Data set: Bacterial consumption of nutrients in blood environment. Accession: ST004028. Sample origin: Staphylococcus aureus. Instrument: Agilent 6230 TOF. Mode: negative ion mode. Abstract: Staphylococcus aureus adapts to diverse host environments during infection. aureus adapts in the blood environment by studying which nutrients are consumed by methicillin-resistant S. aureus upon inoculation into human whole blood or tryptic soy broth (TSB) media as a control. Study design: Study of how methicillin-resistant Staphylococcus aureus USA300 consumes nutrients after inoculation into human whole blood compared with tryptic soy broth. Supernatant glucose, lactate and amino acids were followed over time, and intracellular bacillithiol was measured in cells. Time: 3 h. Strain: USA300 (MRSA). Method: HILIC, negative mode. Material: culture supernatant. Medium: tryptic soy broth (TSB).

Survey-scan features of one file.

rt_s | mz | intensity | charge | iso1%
756 | 293.048 | 2.3e4 | - | -
756 | 263.096 | 2.3e4 | - | -
756 | 154.972 | 1.9e4 | - | -
756 | 491.082 | 1.6e4 | 1 | 31
756 | 129.975 | 1.3e4 | - | -
756 | 615.187 | 1.1e4 | 1 | 33
756 | 232.932 | 9.4e3 | - | -
756 | 218.961 | 6.2e3 | - | -
757 | 160.912 | 1.2e4 | - | -
757 | 306.927 | 7.9e3 | - | -
757 | 355.005 | 7.4e3 | - | -
757 | 250.964 | 6.7e3 | - | -
757 | 270.954 | 6.1e3 | - | -
758 | 531.258 | 9.7e3 | - | -
758 | 306.079 | 7.4e3 | - | -
758 | 441.052 | 6.2e3 | - | -
760 | 743.330 | 8.6e3 | - | -
761 | 660.806 | 3.4e4 | 2 | 74
761 | 671.798 | 2.4e4 | 2 | 78
761 | 682.791 | 1.5e4 | 2 | 70
761 | 589.279 | 1.5e4 | 2 | 48
761 | 693.782 | 7.3e3 | 2 | 84
761 | 1038.006 | 7.0e3 | - | -
761 | 670.357 | 6.5e3 | - | -
762 | 1179.561 | 7.9e3 | 1 | 71
762 | 600.269 | 7.2e3 | - | -
764 | 801.409 | 4.8e4 | 1 | 49
764 | 291.120 | 4.8e4 | - | -
764 | 444.208 | 2.8e4 | 1 | 23
764 | 799.377 | 1.3e4 | - | -
764 | 845.375 | 7.9e3 | - | -
765 | 520.254 | 4.9e4 | - | -
765 | 629.361 | 4.6e4 | - | -
765 | 823.392 | 2.5e4 | 1 | 51
765 | 674.322 | 2.1e4 | - | -
765 | 892.397 | 2.0e4 | 1 | 46
765 | 581.305 | 1.5e4 | 1 | 44
765 | 588.334 | 1.3e4 | - | -
765 | 742.443 | 1.2e4 | - | -
765 | 345.152 | 1.2e4 | - | -
765 | 542.239 | 9.6e3 | - | -
765 | 522.257 | 6.8e3 | - | -
766 | 586.390 | 2.3e4 | - | -
766 | 418.132 | 2.0e4 | - | -
766 | 1158.093 | 1.6e4 | 1 | 32
766 | 340.114 | 1.2e4 | - | -
766 | 537.301 | 8.8e3 | - | -
766 | 883.409 | 7.1e3 | - | -
767 | 431.217 | 4.5e4 | 1 | 26
767 | 381.223 | 3.1e4 | - | -
767 | 374.068 | 2.4e4 | - | -
767 | 475.285 | 1.9e4 | - | -
767 | 383.204 | 1.7e4 | - | -
767 | 422.252 | 1.7e4 | - | -
767 | 417.201 | 1.7e4 | - | -
767 | 375.064 | 1.1e4 | - | -
767 | 369.189 | 9.3e3 | - | -
767 | 557.294 | 9.3e3 | - | -
767 | 639.297 | 7.8e3 | - | -
767 | 633.340 | 7.0e3 | - | -
767 | 386.275 | 6.6e3 | - | -
767 | 523.294 | 5.9e3 | - | -
768 | 410.216 | 3.9e4 | 1 | 22
768 | 530.294 | 3.1e4 | - | -
768 | 309.168 | 2.8e4 | - | -
768 | 273.191 | 2.2e4 | - | -
768 | 204.969 | 1.7e4 | - | -
768 | 409.168 | 1.6e4 | - | -
768 | 579.324 | 1.6e4 | 1 | 43
768 | 606.288 | 1.3e4 | 1 | 39
768 | 408.235 | 1.0e4 | - | -
768 | 311.166 | 8.7e3 | - | -
768 | 772.402 | 7.2e3 | - | -
768 | 126.954 | 7.1e3 | - | -
768 | 1035.800 | 7.0e3 | - | -
769 | 446.192 | 2.4e4 | 1 | 25
769 | 593.339 | 9.3e3 | - | -
769 | 380.205 | 8.2e3 | - | -
769 | 111.866 | 7.2e3 | - | -
770 | 528.269 | 1.5e4 | - | -
770 | 90.135 | 1.1e4 | - | -
770 | 581.288 | 1.0e4 | - | -
771 | 170.833 | 3.4e4 | - | -
771 | 172.830 | 2.6e4 | - | -
771 | 168.835 | 2.2e4 | - | -
771 | 174.828 | 1.3e4 | - | -
771 | 210.964 | 1.2e4 | - | -
771 | 501.260 | 8.1e3 | - | -
772 | 805.430 | 2.4e4 | 1 | 46
772 | 434.228 | 1.1e4 | - | -
772 | 677.372 | 7.7e3 | - | -
772 | 758.441 | 7.1e3 | - | -
773 | 574.190 | 1.7e4 | 1 | 34
773 | 208.933 | 1.6e4 | - | -
773 | 754.331 | 9.8e3 | - | -
773 | 705.231 | 7.1e3 | - | -
773 | 584.220 | 7.0e3 | - | -
778 | 399.237 | 7.2e3 | - | -
779 | 663.266 | 8.5e3 | 1 | 37
779 | 838.454 | 8.3e3 | 2 | 136
